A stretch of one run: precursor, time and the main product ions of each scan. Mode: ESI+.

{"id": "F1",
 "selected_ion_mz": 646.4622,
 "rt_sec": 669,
 "mz": [90.977, 117.092, 158.967, 164.921, 175.136, 226.955, 351.228, 389.262, 447.296, 632.435, 643.450],
 "ab": [59, 44, 35, 40, 35, 100, 26, 24, 34, 26, 28]}

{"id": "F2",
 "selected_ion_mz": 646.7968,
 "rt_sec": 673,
 "mz": [87.047, 158.967, 164.922, 175.135, 215.153, 218.921, 226.954, 313.202, 380.253, 389.252, 409.278, 438.292, 447.294, 467.307, 505.343, 554.380, 563.384, 621.436],
 "ab": [100, 55, 52, 41, 41, 55, 62, 53, 95, 92, 76, 54, 96, 42, 67, 41, 44, 48]}

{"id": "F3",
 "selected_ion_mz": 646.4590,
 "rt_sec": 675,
 "mz": [87.046, 90.978, 117.092, 158.964, 175.135, 216.925, 226.957, 313.195, 331.215, 389.255, 409.274, 438.298, 447.302, 496.340, 503.327, 505.337, 506.339, 563.386],
 "ab": [61, 37, 58, 37, 65, 45, 89, 48, 52, 73, 56, 62, 100, 57, 36, 64, 50, 46]}

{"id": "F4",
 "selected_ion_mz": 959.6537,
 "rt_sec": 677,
 "mz": [87.045, 99.080, 117.091, 145.090, 158.960, 200.134, 203.129, 216.924, 226.954, 229.146, 309.284, 341.196, 420.892, 900.306, 957.172, 957.678, 959.652],
 "ab": [26, 3, 4, 6, 3, 4, 8, 4, 10, 3, 7, 4, 5, 4, 9, 8, 100]}

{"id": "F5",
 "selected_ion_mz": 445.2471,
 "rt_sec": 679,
 "mz": [90.977, 107.968, 158.966, 175.957, 199.077, 341.196, 399.244, 443.329, 445.247],
 "ab": [17, 5, 11, 5, 5, 7, 24, 13, 100]}

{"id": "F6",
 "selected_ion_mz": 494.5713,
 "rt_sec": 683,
 "mz": [87.044, 90.976, 158.965, 222.987, 226.953, 242.289, 270.317, 494.571],
 "ab": [1, 7, 12, 1, 3, 2, 3, 100]}

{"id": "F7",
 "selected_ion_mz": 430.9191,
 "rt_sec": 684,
 "mz": [90.978, 158.966, 159.973, 226.954, 361.190, 428.314, 429.284],
 "ab": [88, 100, 4, 61, 4, 15, 38]}

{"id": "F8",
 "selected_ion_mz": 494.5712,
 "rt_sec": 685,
 "mz": [90.978, 158.966, 184.892, 226.954, 242.289, 270.319, 271.326, 494.572],
 "ab": [6, 12, 2, 4, 1, 1, 1, 100]}

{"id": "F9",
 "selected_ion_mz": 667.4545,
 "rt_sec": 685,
 "mz": [81.033, 87.045, 90.976, 117.092, 158.967, 200.125, 203.129, 226.954, 331.211, 389.255, 621.427, 651.432, 652.445, 667.458],
 "ab": [5, 20, 8, 6, 23, 3, 5, 47, 3, 4, 6, 6, 3, 100]}

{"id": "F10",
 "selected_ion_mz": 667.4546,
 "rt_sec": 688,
 "mz": [87.045, 90.977, 158.966, 200.124, 203.132, 226.953, 233.181, 341.194, 417.253, 438.794, 447.296, 467.309, 505.336, 533.335, 591.375, 621.421, 651.772, 667.457],
 "ab": [15, 6, 16, 3, 6, 34, 3, 3, 5, 4, 4, 3, 4, 4, 3, 5, 4, 100]}

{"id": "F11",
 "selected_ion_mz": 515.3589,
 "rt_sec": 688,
 "mz": [90.978, 107.967, 158.967, 176.072, 226.955, 243.940, 469.314, 515.356],
 "ab": [10, 7, 15, 4, 11, 4, 4, 100]}

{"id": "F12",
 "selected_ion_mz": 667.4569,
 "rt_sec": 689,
 "mz": [87.045, 90.977, 117.093, 158.966, 175.134, 186.126, 203.129, 226.955, 389.257, 417.245, 429.287, 447.293, 467.320, 621.435, 646.939, 651.435, 651.779, 667.456],
 "ab": [15, 6, 4, 14, 4, 4, 4, 22, 3, 3, 3, 4, 5, 3, 4, 4, 4, 100]}

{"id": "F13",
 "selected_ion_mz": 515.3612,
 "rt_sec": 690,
 "mz": [90.977, 107.967, 158.968, 175.037, 226.952, 469.320, 513.344, 515.360],
 "ab": [9, 12, 15, 8, 10, 6, 5, 100]}

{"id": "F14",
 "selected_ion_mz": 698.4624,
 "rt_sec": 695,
 "mz": [87.045, 90.978, 158.966, 218.924, 226.954, 362.927, 676.469, 696.146, 698.463],
 "ab": [13, 9, 34, 8, 100, 6, 5, 8, 78]}

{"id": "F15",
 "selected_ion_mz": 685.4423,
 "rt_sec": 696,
 "mz": [87.045, 157.119, 158.968, 218.923, 226.953, 243.948, 496.278, 667.463, 667.798, 668.131, 671.120, 682.807, 683.452, 685.442],
 "ab": [3, 3, 9, 2, 5, 3, 3, 7, 5, 5, 2, 2, 6, 100]}

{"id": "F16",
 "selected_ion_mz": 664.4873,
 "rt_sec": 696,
 "mz": [87.044, 90.976, 117.093, 158.967, 226.955, 380.247, 389.256, 409.270, 438.294, 438.789, 447.300, 467.819, 495.268, 496.273, 505.340, 551.329, 563.378, 607.391],
 "ab": [37, 10, 21, 28, 100, 20, 20, 16, 18, 11, 32, 13, 26, 12, 14, 18, 12, 12]}

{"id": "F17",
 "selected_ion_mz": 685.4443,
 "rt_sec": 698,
 "mz": [87.046, 90.983, 133.086, 158.966, 203.126, 216.929, 226.954, 284.821, 609.373, 667.456, 667.807, 683.437, 685.442],
 "ab": [3, 2, 4, 5, 3, 2, 8, 3, 2, 2, 3, 5, 100]}

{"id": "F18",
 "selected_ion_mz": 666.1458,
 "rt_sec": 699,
 "mz": [87.045, 90.977, 158.966, 226.953, 362.930, 389.249, 409.272, 438.296, 438.794, 447.300, 467.307, 495.259, 505.333, 563.383, 564.388, 621.426, 646.937, 663.461],
 "ab": [22, 10, 57, 100, 10, 14, 16, 19, 8, 16, 18, 9, 17, 10, 8, 13, 9, 12]}

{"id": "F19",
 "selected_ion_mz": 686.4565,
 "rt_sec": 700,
 "mz": [81.032, 87.044, 133.088, 158.964, 216.923, 226.954, 243.943, 371.241, 417.254, 650.425, 667.460, 667.794, 668.134, 670.797, 683.448, 684.455, 686.456],
 "ab": [5, 18, 4, 8, 4, 8, 4, 3, 4, 3, 9, 8, 8, 4, 11, 4, 100]}

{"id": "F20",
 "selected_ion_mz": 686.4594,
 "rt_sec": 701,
 "mz": [87.045, 158.967, 203.129, 226.956, 261.170, 394.247, 417.244, 475.280, 591.377, 666.784, 667.466, 667.788, 670.780, 671.127, 671.452, 683.452, 683.963, 686.457],
 "ab": [12, 5, 3, 10, 3, 3, 3, 2, 2, 3, 6, 4, 3, 4, 2, 6, 2, 100]}

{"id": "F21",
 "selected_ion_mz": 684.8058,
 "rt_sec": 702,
 "mz": [87.046, 117.093, 157.122, 158.966, 203.129, 218.925, 226.954, 313.201, 371.250, 417.248, 429.287, 475.288, 649.403, 670.779, 671.127],
 "ab": [84, 40, 35, 50, 100, 32, 85, 32, 34, 35, 38, 38, 36, 32, 70]}

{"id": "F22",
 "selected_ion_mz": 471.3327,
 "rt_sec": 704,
 "mz": [132.990, 471.334],
 "ab": [5, 100]}

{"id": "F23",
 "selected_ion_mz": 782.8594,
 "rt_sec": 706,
 "mz": [87.045, 90.977, 117.093, 158.967, 200.125, 203.128, 226.955, 258.166, 261.171, 399.238, 417.259, 442.870, 496.342, 759.499, 779.522, 780.519, 782.866],
 "ab": [34, 10, 12, 18, 15, 16, 42, 8, 15, 8, 9, 8, 8, 8, 18, 20, 100]}

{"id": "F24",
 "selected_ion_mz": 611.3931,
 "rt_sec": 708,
 "mz": [87.045, 90.977, 158.966, 200.953, 226.956, 270.970, 282.278, 609.418, 611.397],
 "ab": [16, 8, 9, 20, 12, 6, 5, 6, 100]}

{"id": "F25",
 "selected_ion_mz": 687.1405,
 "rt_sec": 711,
 "mz": [87.045, 99.080, 117.091, 158.966, 175.133, 203.130, 226.954, 389.256, 409.268, 438.294, 447.298, 467.310, 496.333, 554.380, 621.420, 679.470, 685.455, 687.139],
 "ab": [4, 2, 3, 2, 3, 3, 4, 3, 3, 3, 5, 4, 5, 3, 2, 3, 3, 100]}

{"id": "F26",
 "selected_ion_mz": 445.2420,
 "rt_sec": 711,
 "mz": [90.977, 107.968, 158.965, 175.035, 226.953, 299.162, 341.200, 399.237, 400.248, 443.301, 443.339, 445.244],
 "ab": [16, 6, 11, 6, 7, 7, 6, 22, 6, 13, 12, 100]}

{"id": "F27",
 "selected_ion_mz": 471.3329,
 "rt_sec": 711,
 "mz": [135.005, 471.332],
 "ab": [8, 100]}

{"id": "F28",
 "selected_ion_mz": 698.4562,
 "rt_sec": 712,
 "mz": [87.045, 90.978, 158.966, 226.953, 294.941, 362.929, 559.523, 676.449, 695.469, 695.805, 696.135, 696.471, 696.795, 698.456],
 "ab": [8, 11, 28, 100, 9, 9, 8, 5, 8, 15, 11, 7, 8, 80]}

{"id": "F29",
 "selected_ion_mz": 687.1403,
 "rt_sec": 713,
 "mz": [87.046, 117.092, 157.104, 175.137, 226.954, 409.270, 438.285, 438.793, 447.298, 467.315, 467.815, 505.332, 563.383, 621.429, 679.465, 684.456, 685.439, 687.139],
 "ab": [4, 3, 3, 3, 4, 3, 3, 3, 5, 5, 3, 6, 3, 3, 5, 3, 4, 100]}

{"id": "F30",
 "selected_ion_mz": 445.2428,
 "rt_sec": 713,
 "mz": [90.978, 107.967, 158.965, 176.065, 199.079, 341.191, 399.237, 400.244, 443.300, 443.340, 445.245],
 "ab": [19, 7, 11, 8, 5, 6, 25, 15, 12, 22, 100]}

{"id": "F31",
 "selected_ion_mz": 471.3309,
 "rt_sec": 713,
 "mz": [128.954, 134.022, 468.538, 471.332],
 "ab": [4, 5, 5, 100]}

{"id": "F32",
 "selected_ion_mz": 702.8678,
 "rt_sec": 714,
 "mz": [87.044, 90.978, 145.089, 158.965, 216.922, 226.953, 227.954, 294.943, 362.928, 430.913, 669.939, 690.467, 699.461, 699.958],
 "ab": [10, 11, 4, 28, 3, 100, 7, 3, 12, 5, 6, 5, 11, 4]}

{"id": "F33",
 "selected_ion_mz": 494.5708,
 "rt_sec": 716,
 "mz": [90.977, 158.966, 226.952, 242.288, 494.569],
 "ab": [10, 12, 6, 2, 100]}

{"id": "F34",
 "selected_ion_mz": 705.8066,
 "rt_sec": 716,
 "mz": [87.045, 90.979, 158.966, 200.121, 203.134, 226.954, 227.957, 294.943, 362.926, 417.250, 430.916, 686.804, 687.145, 687.475, 687.805, 690.130, 703.500, 705.805],
 "ab": [16, 12, 30, 5, 4, 100, 8, 8, 16, 4, 5, 12, 16, 11, 5, 7, 4, 97]}

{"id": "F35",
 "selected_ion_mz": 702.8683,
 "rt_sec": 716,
 "mz": [87.045, 90.976, 145.087, 158.966, 200.119, 203.129, 226.953, 227.956, 229.145, 294.939, 362.929, 414.769, 417.253, 430.919, 475.289, 690.131, 699.461, 699.959],
 "ab": [18, 7, 3, 23, 3, 7, 100, 3, 4, 5, 13, 3, 5, 6, 5, 4, 13, 5]}

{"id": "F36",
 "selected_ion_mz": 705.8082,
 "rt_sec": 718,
 "mz": [87.045, 90.977, 117.091, 145.086, 158.965, 200.124, 200.954, 226.952, 227.957, 229.142, 362.928, 430.914, 669.931, 686.803, 687.143, 687.483, 690.131, 705.806],
 "ab": [20, 9, 4, 3, 19, 5, 3, 77, 4, 3, 10, 6, 4, 12, 9, 6, 5, 100]}

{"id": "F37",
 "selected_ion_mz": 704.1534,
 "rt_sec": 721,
 "mz": [87.044, 90.978, 117.092, 158.966, 200.124, 203.130, 226.953, 261.170, 294.943, 362.931, 417.247, 430.915, 475.285, 591.370, 597.397, 686.801, 690.134, 690.474],
 "ab": [20, 6, 5, 20, 10, 11, 100, 5, 7, 12, 3, 5, 4, 4, 4, 3, 8, 3]}

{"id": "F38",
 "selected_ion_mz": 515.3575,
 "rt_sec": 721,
 "mz": [90.976, 107.969, 158.965, 226.954, 469.317, 515.354],
 "ab": [8, 7, 25, 8, 8, 100]}

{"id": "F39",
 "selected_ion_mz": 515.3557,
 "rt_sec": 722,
 "mz": [90.976, 106.952, 107.967, 158.965, 176.039, 226.954, 515.358],
 "ab": [6, 5, 10, 30, 5, 9, 100]}

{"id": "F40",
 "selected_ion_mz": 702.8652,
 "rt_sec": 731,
 "mz": [90.977, 158.965, 226.953, 227.958, 294.941, 362.927, 430.915],
 "ab": [6, 23, 100, 4, 4, 16, 4]}

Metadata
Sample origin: Mus musculus
Mass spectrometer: maXis
Preparation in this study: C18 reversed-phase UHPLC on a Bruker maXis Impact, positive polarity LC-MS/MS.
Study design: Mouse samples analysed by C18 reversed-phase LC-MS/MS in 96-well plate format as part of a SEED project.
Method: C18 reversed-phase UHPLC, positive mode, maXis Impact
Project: SEED - select analysis files
